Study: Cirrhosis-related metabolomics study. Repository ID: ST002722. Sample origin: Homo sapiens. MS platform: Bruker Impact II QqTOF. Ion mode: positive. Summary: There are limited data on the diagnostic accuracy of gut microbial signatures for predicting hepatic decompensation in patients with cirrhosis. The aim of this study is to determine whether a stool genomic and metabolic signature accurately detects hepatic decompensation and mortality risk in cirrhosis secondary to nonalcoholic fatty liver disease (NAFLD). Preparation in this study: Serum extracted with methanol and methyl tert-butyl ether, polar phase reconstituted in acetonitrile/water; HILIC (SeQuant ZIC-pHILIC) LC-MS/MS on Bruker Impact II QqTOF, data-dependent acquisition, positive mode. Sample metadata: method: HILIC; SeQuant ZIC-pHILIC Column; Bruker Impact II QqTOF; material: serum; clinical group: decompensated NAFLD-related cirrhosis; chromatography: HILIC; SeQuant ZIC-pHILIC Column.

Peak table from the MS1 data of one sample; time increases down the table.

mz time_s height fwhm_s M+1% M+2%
187.096 310 9.8e2 35 - -
865.602 310 9.4e2 21 - -
145.098 310 9.3e2 23 - -
800.051 310 8.9e2 15 - -
781.534 310 8.2e2 23 - -
809.369 310 7.4e2 50 - -
775.331 310 7.2e2 23 - -
730.498 310 6.8e2 29 - -
706.417 312 2.8e3 21 - -
251.136 312 1.6e3 12 - -
792.550 312 1.5e3 67 - -
196.061 312 1.5e3 21 - -
183.103 312 1.3e3 35 - -
259.161 312 1.2e3 12 - -
754.327 312 1.2e3 29 - -
275.105 312 1.2e3 18 - -
714.332 312 1.1e3 21 - -
737.506 312 8.1e2 50 - -
116.071 315 1.9e3 64 - -
719.498 315 1.6e3 56 - -
237.134 315 1.6e3 18 - -
717.496 315 1.2e3 42 - -
748.702 315 1.2e3 18 - -
751.322 315 1.1e3 15 - -
706.991 315 1.1e3 41 81 -
712.162 315 1.0e3 74 - -
689.982 315 9.0e2 26 - -
414.301 318 3.1e3 30 - -
162.056 318 2.1e3 18 - -
228.196 318 1.5e3 61 - -
795.154 318 1.5e3 44 - -
164.038 318 1.4e3 29 - -
709.494 318 1.4e3 41 - -
801.152 318 1.3e3 36 - -
724.006 318 1.3e3 33 - -
786.348 318 1.2e3 135 - -
768.365 318 1.2e3 30 - -
174.056 318 1.1e3 41 - -
780.042 318 1.1e3 33 - -
144.045 318 1.0e3 12 - -
158.028 321 3.1e3 18 - -
818.565 321 1.8e3 39 - -
748.356 321 1.5e3 42 87 -
807.556 321 1.4e3 47 - -
848.583 321 1.3e3 21 - -
738.844 321 1.2e3 21 - -
906.630 321 1.2e3 21 - -
821.168 321 1.2e3 30 - -
763.201 321 1.1e3 30 - -
827.373 321 1.1e3 41 - -
830.173 321 1.1e3 53 - -
801.735 321 1.1e3 24 - -
719.006 321 1.1e3 18 114 -
702.157 321 9.9e2 41 155 -
780.702 321 9.6e2 24 - -
810.163 321 8.3e2 38 - -
790.380 321 7.9e2 15 - -
245.147 324 2.7e3 15 - -
140.071 324 2.1e3 12 - -
726.342 324 1.4e3 41 - -
871.005 324 1.4e3 18 - -
722.500 324 1.3e3 127 73 -
832.976 324 1.3e3 24 - -
765.366 324 1.3e3 30 117 -
798.551 324 1.3e3 44 - -
750.523 324 1.2e3 39 89 -
829.970 324 1.2e3 21 - -
697.483 324 1.2e3 56 - -
773.032 324 1.2e3 39 - -
716.831 324 1.2e3 33 - -
812.367 324 1.2e3 27 - -
799.719 324 1.2e3 24 - -
792.349 324 1.1e3 36 - -
789.716 324 1.1e3 27 - -
745.851 324 1.1e3 36 126 -
712.001 324 1.1e3 39 111 -
807.351 324 1.1e3 30 - -
774.736 324 1.1e3 33 - -
877.001 324 1.1e3 18 - -
775.138 324 1.1e3 85 - -
818.967 324 1.0e3 39 - -
725.503 324 1.0e3 68 - -
727.002 324 9.8e2 62 - -
728.842 324 9.8e2 44 123 -
794.951 324 9.1e2 24 - -
785.378 324 8.8e2 21 - -
804.555 327 2.4e3 27 - -
775.532 327 2.3e3 27 - -
760.528 327 2.3e3 68 50 -
821.568 327 2.1e3 33 - -
748.518 327 2.0e3 44 60 -
765.529 327 1.9e3 47 61 -
694.459 327 1.8e3 12 - -
734.504 327 1.8e3 30 - -
772.533 327 1.7e3 27 79 -
833.377 327 1.6e3 24 - -
743.514 327 1.6e3 50 70 -
836.377 327 1.5e3 33 - -
821.769 327 1.5e3 33 - -
827.568 327 1.5e3 21 77 70
